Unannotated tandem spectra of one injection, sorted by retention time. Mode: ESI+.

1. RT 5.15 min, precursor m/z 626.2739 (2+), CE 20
high:
626.2725
mid:
286.1345 298.1118 627.7789 171.0733 152.0521 151.0596 554.2561 568.7419 399.6671 869.3585 155.0794 413.1161 377.1554

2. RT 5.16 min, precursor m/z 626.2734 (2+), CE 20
high:
626.2726
mid:
151.0585 70.0641 540.2363 171.0737 116.0673 166.0696 627.7767
low:
250.0866 869.3600 44.0493 155.0769 112.0852 591.7547

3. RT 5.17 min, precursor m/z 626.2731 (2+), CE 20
high:
626.2741
mid:
70.0642 383.1880 699.2938 151.0582 171.0736
low:
157.0941 286.1300 298.1055 173.0898 590.7561 143.0783 285.1151 166.0695

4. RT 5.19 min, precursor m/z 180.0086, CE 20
high:
44.9778 180.0072 121.0726 42.0338 81.0548 153.0247 163.0834 59.0484 43.0370 43.0177 54.0419 122.0845 51.0203 80.0504

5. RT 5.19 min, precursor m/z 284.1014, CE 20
high:
151.0594
mid:
110.0328 152.0613
low:
137.0437 45.0328 43.0172 42.0333 169.1315 100.0741 55.0277 55.0170 41.0376 94.0385 57.0324

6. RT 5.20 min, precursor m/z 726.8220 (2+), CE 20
high:
726.8216
mid:
383.1855 286.1366 201.0849 143.0790 728.3254 337.1440 240.0946 114.0623 729.6617 657.4923 1141.2756 383.1514 555.2639

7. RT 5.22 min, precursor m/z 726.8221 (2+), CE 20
high:
726.8215
mid:
258.1052 171.0739 173.0899 142.0488 70.0653 198.1191 728.3240 335.1216 380.1871 469.7264 155.0805 295.1339 71.0671

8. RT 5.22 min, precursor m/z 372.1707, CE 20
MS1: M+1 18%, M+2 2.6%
high:
196.1413
mid:
197.1445 112.0849 95.0588 178.1309
low:
372.1700

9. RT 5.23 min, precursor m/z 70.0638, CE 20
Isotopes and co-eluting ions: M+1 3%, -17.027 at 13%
high:
70.0637
low:
41.0731 46.5059 58.2322 65.5796

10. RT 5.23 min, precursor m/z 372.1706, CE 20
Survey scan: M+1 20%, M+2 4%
high:
196.1416
mid:
112.0852 95.0588
low:
178.1311 197.1445 372.1700

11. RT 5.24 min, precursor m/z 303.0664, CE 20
high:
127.0369
mid:
85.0274 43.0174 45.0328
low:
53.0380 57.0325 60.0801 201.1215 55.0175 159.0253 41.0381 225.1104 73.0281 197.0785

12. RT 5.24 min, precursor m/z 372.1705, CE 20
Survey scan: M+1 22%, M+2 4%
high:
196.1417
mid:
112.0852
low:
95.0585 178.1310 197.1437 372.1700

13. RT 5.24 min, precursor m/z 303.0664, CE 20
high:
127.0370
mid:
60.0798 85.0266 43.0169 45.0329 128.0404
low:
53.0379 57.0326 41.0382 73.0271 60.0884 79.0536 55.0175 67.0549

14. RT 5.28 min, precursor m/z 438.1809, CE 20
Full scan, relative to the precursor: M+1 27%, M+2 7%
high:
421.1595 300.1285 156.0802 144.0792 129.0663 438.1790 170.0592 294.1323 114.0334 184.0961 126.0524 71.0676 132.0773 204.0814

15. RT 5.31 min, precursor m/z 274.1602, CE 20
high:
274.1605 71.0488 43.0536 85.0270 60.0784
mid:
259.1458 44.0567 44.9781 113.0585 181.0446 41.0380 44.0120 144.1004 45.0367

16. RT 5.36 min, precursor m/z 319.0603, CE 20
high:
143.0318
mid:
211.0846 45.0325 301.1122
low:
113.0205 57.0325 43.0171 43.0533 144.0348 85.0278 73.0264 71.0475 41.0380 141.0175

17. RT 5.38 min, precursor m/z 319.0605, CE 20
high:
143.0310
mid:
43.0170 113.0227 45.0327 69.0323
low:
41.0375 144.0364 85.0277 211.0836 187.0155 142.0838 126.0870 43.0532 73.0271

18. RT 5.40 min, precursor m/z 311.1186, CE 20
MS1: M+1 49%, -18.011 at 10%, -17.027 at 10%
high:
180.0856
mid:
110.0340 137.0438 135.0277 136.0751
low:
44.0494 165.0513 182.0785 162.0747 111.0427 136.0369 45.0037 45.0332 71.0120

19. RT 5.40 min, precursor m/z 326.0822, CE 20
high:
150.0527 121.0259
mid:
45.0326 194.0999 105.0310 95.0472 103.0001 44.0494 43.0539 148.9285 174.0540 230.0769 42.0326 166.0835

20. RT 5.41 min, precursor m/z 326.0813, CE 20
high:
150.0530
mid:
122.0584 58.0632 57.0320 45.0327 151.0557 55.0156 112.0713
low:
204.1007 202.0847 123.1006 53.0421 152.0381 121.0486

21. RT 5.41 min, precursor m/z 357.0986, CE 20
high:
181.0690 124.0488 223.0794
mid:
183.1103 182.0723 42.0332 61.0281 43.0176 211.1048 155.1148 164.1031 164.0669 180.0974 183.0642

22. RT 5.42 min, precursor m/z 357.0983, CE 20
high:
181.0698 223.0802
mid:
124.0489 164.1049 181.0944 42.0338 164.0679 41.0378 182.0806 200.0691 112.1101 166.0570 183.0619 147.0738

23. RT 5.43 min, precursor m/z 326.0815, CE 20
high:
150.0525 122.0574
mid:
188.0688 56.0487 326.0801 151.0320 215.0515 43.0534 95.0470 105.0312 255.0463 65.0382 220.0099 251.0337

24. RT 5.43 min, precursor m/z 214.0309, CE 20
high:
139.0003
mid:
170.0782 55.0163 43.0297 95.0101 185.1006 171.0850
low:
169.1295 45.0330 67.0169 72.0795 54.0336 57.0452 43.0167

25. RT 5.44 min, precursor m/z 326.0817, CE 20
high:
150.0533 45.0324
mid:
122.0581 53.0374 42.0366 71.0489 57.0321 60.0802 61.0834 61.0391 69.0687 131.0584 224.0123 73.9842

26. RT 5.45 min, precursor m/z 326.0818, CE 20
high:
150.0516 196.1406 57.0683
mid:
148.0601 194.0641 150.1007 45.0338 70.0653 162.0172 75.0229 148.0833 85.0622 74.0300 178.1314

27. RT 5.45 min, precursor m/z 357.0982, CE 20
high:
181.0695
mid:
138.0637 124.0477 42.0327 55.0529 235.0716 223.0810 138.0518 180.1001 44.0481 71.0266 143.0685 86.0045 111.0539

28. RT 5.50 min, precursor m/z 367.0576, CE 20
high:
190.0843 235.0792 136.0590 191.1149 191.0875 170.0411
mid:
191.0762 192.0620 71.0486 109.0670 254.0736 174.0547 138.9994 111.0725

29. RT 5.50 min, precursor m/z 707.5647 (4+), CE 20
high:
922.8771 713.3448 171.0738 799.6979 600.2673 491.7373 703.5429 800.3511 143.0782 880.3987 685.3560 710.8228 431.1818 680.2882

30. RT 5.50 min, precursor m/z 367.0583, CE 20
high:
190.0824 170.0412 123.0783 236.0750 190.0568 192.1210 73.0309 124.0390 122.0687 194.0757 197.0646 162.0643 81.4031 192.1073

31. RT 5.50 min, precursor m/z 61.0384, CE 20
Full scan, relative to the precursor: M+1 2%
high:
44.0117
mid:
41.8158 51.5197 58.5084

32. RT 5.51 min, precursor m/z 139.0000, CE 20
high:
55.0162 41.0371 44.9954 95.0238 66.0309 72.0816 110.0924 53.0014 53.0391 50.0156
mid:
67.0170 95.0136 97.1889

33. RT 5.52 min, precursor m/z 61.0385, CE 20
high:
61.0053

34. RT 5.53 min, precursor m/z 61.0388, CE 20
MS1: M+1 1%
high:
45.0976 53.9668

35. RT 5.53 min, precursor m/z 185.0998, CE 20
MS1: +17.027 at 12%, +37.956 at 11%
high:
170.0764 43.0281
mid:
170.0591 80.0473 43.0169 58.0540 185.1034 67.0527 169.0702 112.0497 166.0829 171.0640 81.0676 138.0690

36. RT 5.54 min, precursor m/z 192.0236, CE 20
high:
138.0502 41.0388 53.0389 68.0487
mid:
146.6109 155.9724

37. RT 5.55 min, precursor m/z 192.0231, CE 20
high:
41.0384 43.0166 146.0961 44.0199 148.1142 55.0169
mid:
131.0729 133.0490 165.0993

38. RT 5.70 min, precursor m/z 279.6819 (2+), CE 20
high:
58.0642 279.6818 206.1488
mid:
120.0795 70.0645 183.1477 107.0471 42.0334 44.0487 60.0801 206.6518 41.0378 130.0485 306.2138

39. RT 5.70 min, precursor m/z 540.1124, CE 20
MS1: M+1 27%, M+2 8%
high:
364.0826 192.0768 243.0633 365.0861 225.0526
mid:
151.9814 103.0525 225.1188 247.1293 196.1014 227.0506 181.0695 163.0490 195.0937

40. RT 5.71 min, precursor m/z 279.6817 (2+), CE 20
high:
58.0640 279.6817 206.1490
mid:
306.2116 107.0469 44.0489 183.1459 70.0649 53.0371 240.1689 41.0378 197.1441 183.6481 256.6783

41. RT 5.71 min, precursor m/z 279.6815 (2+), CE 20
high:
279.6817 58.0643 206.1496 183.1462 120.0784
mid:
60.0798 70.0644 206.6521 306.2130 42.0338 56.0478 84.0806 240.1659 175.1502

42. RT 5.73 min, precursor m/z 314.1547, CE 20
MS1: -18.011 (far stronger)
high:
314.1535 85.0283 61.0098 209.0787 60.0799 269.1451 43.0173 111.1004 97.0740 172.0941 167.9493 45.0335 125.1058 190.1194

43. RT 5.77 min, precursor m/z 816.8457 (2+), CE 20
high:
274.0878 671.3040 816.8472 292.0994 197.0636 167.0303
mid:
197.0413 293.1031 500.2630 385.2023 685.3754 357.2103 483.2787 671.8011

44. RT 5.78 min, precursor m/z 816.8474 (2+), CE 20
high:
671.3044 197.0645 671.8021 274.0875 292.0976 685.3769 167.0323 816.8492 121.0263 570.3181
mid:
60.0423 280.1619 445.2353 590.2740

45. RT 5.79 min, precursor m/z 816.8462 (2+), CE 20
high:
274.0885 292.0987 121.0267 256.0779 167.0328 275.0928 671.8041 671.3026
mid:
444.7312 816.8500 500.2647 465.2751 590.7687 590.2776

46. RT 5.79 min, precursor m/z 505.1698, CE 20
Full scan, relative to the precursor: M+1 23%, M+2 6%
high:
197.0638
mid:
140.0433 115.0730 133.0834 198.0669
low:
141.0159 57.0317 209.1166 97.0638 121.0273 69.0700 73.0633 234.0419 179.0522

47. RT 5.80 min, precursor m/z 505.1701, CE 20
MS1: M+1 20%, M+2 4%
high:
197.0636
mid:
140.0428 69.0685 198.0660
low:
133.0834 121.0253 115.0735 196.0572 141.0449 447.0362 182.0408 310.2128 208.0583 147.1153

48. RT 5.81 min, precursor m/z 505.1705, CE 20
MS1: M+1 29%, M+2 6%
high:
197.0635
mid:
140.0433 198.0654 69.0693 115.0732
low:
182.0408 133.0833 199.0925 291.1012 402.0425 209.0794 135.0892 269.1446 328.1463

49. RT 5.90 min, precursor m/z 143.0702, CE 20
high:
51.0215 115.0519 143.0704 63.0216 53.0368 65.0373
mid:
127.0526 89.0372 50.0142 114.0449 77.0357 128.0457 117.0680 117.0555

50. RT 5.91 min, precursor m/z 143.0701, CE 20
high:
115.0524 143.0706 51.0220
mid:
65.0386 63.0219 91.0532 50.0144 117.0550 53.0380 89.0370 127.0522 117.0669
low:
64.0181 116.0576

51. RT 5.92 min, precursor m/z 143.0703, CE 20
high:
143.0708 115.0524 65.0373 51.0213 63.0220
mid:
117.0677 117.0543 89.0362 50.0142 53.0378 77.0375 91.0516 114.0454 75.0212

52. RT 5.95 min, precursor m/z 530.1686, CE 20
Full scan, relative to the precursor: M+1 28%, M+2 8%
high:
188.0675 205.0939 146.0576
mid:
189.0712 144.0788
low:
118.0630 159.0888 206.0967 132.0784 170.0571 143.0686

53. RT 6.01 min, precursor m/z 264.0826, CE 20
high:
70.0647 125.0209 202.1306 120.0779 203.0870 43.0174 80.0573 66.0332 53.0370 99.0446 102.0061
mid:
107.0475 140.9966 41.0377

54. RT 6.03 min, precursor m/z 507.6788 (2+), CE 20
high:
181.0700 132.0418
mid:
150.0529 182.0716 124.0481 125.0522
low:
133.0451 451.1384 74.0042 425.6437 148.0582 84.0430 112.0845 104.0699

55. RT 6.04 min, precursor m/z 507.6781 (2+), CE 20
high:
181.0694 132.0422
mid:
124.0485 150.0527 44.0488 136.0737 131.9897 355.0879 209.1291 435.1950 139.0730 203.0644 133.0471 70.0615

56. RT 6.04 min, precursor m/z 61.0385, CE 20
high:
42.2857 50.6927

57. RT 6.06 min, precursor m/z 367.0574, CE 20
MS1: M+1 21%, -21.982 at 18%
high:
193.0459
mid:
43.0179 190.0845 199.0167 191.0878 120.0388 288.1101
low:
192.0604 166.0883 130.9744 177.0375 221.0746 173.0700 206.0249

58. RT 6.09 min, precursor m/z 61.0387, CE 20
high:
48.3568

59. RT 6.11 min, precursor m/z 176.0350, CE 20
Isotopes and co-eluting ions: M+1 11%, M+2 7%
high:
100.0718 41.0378 78.0314 74.9743
mid:
41.9806 54.0130 76.9286 99.9980 103.1406

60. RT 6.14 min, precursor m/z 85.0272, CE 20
high:
45.2159 53.3497 63.2410 64.0812

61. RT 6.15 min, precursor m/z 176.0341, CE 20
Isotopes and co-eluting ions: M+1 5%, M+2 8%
high:
161.1041 70.0649 107.0707 134.0323
mid:
59.9661 85.9911 141.1420 166.8497

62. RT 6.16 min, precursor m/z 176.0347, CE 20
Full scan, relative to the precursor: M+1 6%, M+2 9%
high:
53.0380 54.0419 105.0312 51.0223 161.0803
mid:
54.0164 56.9133 57.8945 74.0609 116.1464 116.9201 120.9238 168.8820

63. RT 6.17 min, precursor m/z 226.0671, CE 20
high:
151.0362
mid:
53.0379 65.0382 41.0378 52.0304 55.0177 61.0096 51.0218 123.0432
low:
108.0181 133.0850 86.0954 152.0419 70.0645

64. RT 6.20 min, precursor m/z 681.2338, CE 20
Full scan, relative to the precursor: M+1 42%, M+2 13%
high:
560.2137 384.1849
mid:
561.2211 339.1650 176.0670 385.1887 178.0810 674.3565
low:
258.1370 148.1084 352.0904 497.1066 151.0557 385.1495

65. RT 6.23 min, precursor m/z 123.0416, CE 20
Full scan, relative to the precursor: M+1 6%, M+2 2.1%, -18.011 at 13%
high:
55.0156 58.9948 50.0145 108.0168
mid:
48.9620 61.9849 63.9731 68.0461 77.9785

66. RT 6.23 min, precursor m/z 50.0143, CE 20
high:
50.0143
low:
41.8199 44.3775 45.9396 46.7270

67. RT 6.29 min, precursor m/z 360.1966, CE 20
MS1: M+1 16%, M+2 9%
high:
360.1949 70.0645 185.0762
mid:
71.0484 139.0728 43.0180 121.0655 213.1206 167.0678 60.0805 85.0278 59.0483 55.0164 108.0781

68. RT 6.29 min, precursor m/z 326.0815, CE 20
high:
150.0525
mid:
45.0333 85.0274 123.0764 132.0427 122.0582 121.0279 159.0268 70.0642 236.1241 151.0574 155.1202 147.0627 83.0448

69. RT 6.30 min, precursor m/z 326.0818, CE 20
high:
150.0520
mid:
61.0387 141.0166 85.0259 60.0805 151.0558 262.0659 248.1610 43.0179 45.0326 134.0068 134.0564 251.1223 151.0371

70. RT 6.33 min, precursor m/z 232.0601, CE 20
high:
56.0482 41.0381 144.0471 84.0465 60.0795 58.9953 119.0179
mid:
216.1293 118.0294 103.0531 191.0545 69.0314 218.0982 130.0478

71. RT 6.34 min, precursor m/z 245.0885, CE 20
high:
70.0280 85.0276 57.0692 53.0389 57.0330 164.0694 198.1438
mid:
44.0499 55.0525 60.0802 86.0946 56.0487 184.0488 55.0169

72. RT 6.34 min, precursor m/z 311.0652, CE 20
high:
180.0079 152.0139
mid:
56.0480 136.0365 162.0200 45.0334 44.0484 178.0283 206.0233 181.0143 43.0174 60.0446
low:
60.0853 86.0931

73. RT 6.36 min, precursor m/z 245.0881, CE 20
high:
56.0490 70.0274 41.0402 44.0492 157.0754
mid:
91.0533 94.0631 43.0179 44.0119 76.0395 129.1004 57.0357 164.0729 105.0684

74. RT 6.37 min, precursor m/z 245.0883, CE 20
high:
70.0269 69.0672 60.0801 57.0682 86.0952 55.0525 198.1470 210.1457 55.0164 41.0379
mid:
82.0631 164.1396 120.0787 58.0633

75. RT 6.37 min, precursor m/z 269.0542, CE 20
high:
134.0946 178.0837 180.0089 45.0332 43.0186 135.0971
mid:
161.1057 85.0998 46.0644 132.0792 205.0943 135.0455 54.0324 252.1486

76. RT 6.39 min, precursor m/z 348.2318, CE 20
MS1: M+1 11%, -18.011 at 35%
high:
348.2305
mid:
43.0532 57.0337 127.1078 140.0434 116.0143 109.0998 56.0489 125.0510 43.0205 86.0306 146.0578 158.0265 172.0338

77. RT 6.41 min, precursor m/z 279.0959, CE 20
high:
41.0371 84.0432 187.1190 137.0786 86.0945 189.0685 233.1264 74.9536 107.0579 70.0650 131.0638 279.0956 55.0179 100.0187

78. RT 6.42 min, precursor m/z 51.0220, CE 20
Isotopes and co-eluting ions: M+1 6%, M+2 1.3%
high:
51.0209 49.0070

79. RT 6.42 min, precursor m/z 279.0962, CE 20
high:
45.0346 81.0562 153.1255 177.1010 183.0546 207.0872 102.9827 118.9377 158.9759 59.0483 85.0278 184.0577 131.0516 260.0909

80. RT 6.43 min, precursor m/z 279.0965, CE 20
high:
232.0931 261.1222 216.1525 206.1469 211.0868 261.0916 120.0792 122.0590 57.0346 158.9737 44.0118 217.1284 56.0207 67.0529

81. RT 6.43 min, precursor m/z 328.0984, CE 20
high:
45.0328 43.0172 152.0677 110.0593
mid:
59.0478 57.0330 103.0376 153.0524 85.0269 71.0128
low:
55.0170 147.0543 73.0290 166.0843

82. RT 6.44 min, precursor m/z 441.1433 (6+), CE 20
high:
288.0667 130.0480
mid:
84.0434 305.0927 247.1028 136.0748 129.0636 265.1171 423.1418 45.0330 287.0848 127.0509 133.0854 136.0631

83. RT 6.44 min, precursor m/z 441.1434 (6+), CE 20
high:
288.0676
mid:
423.1343 130.0478 247.1050 84.0434 43.0530 45.0338 219.1109 265.1152 136.0728 305.0934 56.0475 248.0883 406.1043

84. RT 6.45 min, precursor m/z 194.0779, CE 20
high:
65.0378 45.0333 93.0312 153.0528 138.0547 53.0360
mid:
41.0385 63.0211 93.0673 66.0311 118.0286 151.0477 57.0188 69.0323

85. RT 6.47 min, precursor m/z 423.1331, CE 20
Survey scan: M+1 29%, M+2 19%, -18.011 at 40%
high:
249.0678 223.1029 119.0830 247.1587 144.0622 211.1311 288.0669 42.0091 94.0937 272.1311 203.0871 130.0476 159.0401 186.0422

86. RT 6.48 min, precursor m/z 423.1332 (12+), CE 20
high:
246.1080 56.0490 81.0318 288.0681 82.0711 129.0677 248.0911 55.9414
mid:
248.0596 137.0566 204.9867 227.0799 271.0934 200.0415

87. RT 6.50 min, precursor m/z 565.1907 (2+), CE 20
high:
181.0596 556.1851 44.0491 136.0729 556.6884 112.0846 534.1900 885.3049 70.0641 110.0220 141.7345 535.6950 143.0416 535.1894

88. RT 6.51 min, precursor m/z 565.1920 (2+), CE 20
high:
556.1857 44.0500 534.1926 520.1985 136.0723 139.1217 61.0381 713.8900 74.0047 948.3148 562.0403
mid:
185.0166 253.1601 303.1436

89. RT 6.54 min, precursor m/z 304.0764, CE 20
high:
229.0692 85.0267 186.0508 57.0324 60.0807 130.0636
mid:
214.0472 187.0556 125.0935 158.0567 185.0434 157.0491 227.1239 268.0506

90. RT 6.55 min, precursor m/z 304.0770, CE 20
high:
229.0704 186.0529 130.0634 268.0562 60.0793
mid:
185.0435 85.0271 230.0735 157.0504 57.0320 200.0687 187.0563 174.0883 158.0592

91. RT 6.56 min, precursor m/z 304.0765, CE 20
high:
229.0691 130.0627 55.0531
mid:
185.0434 186.0525 60.0798 43.0171 158.0568 157.0502 85.0269 200.0651 160.0728 131.0661 159.0617

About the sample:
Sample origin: Homo sapiens
Mass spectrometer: Bruker TIMS tof MS
This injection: material: urine; extract: untreated raw urine; factor: Metabolite peak Area; sample source: Urine
Title: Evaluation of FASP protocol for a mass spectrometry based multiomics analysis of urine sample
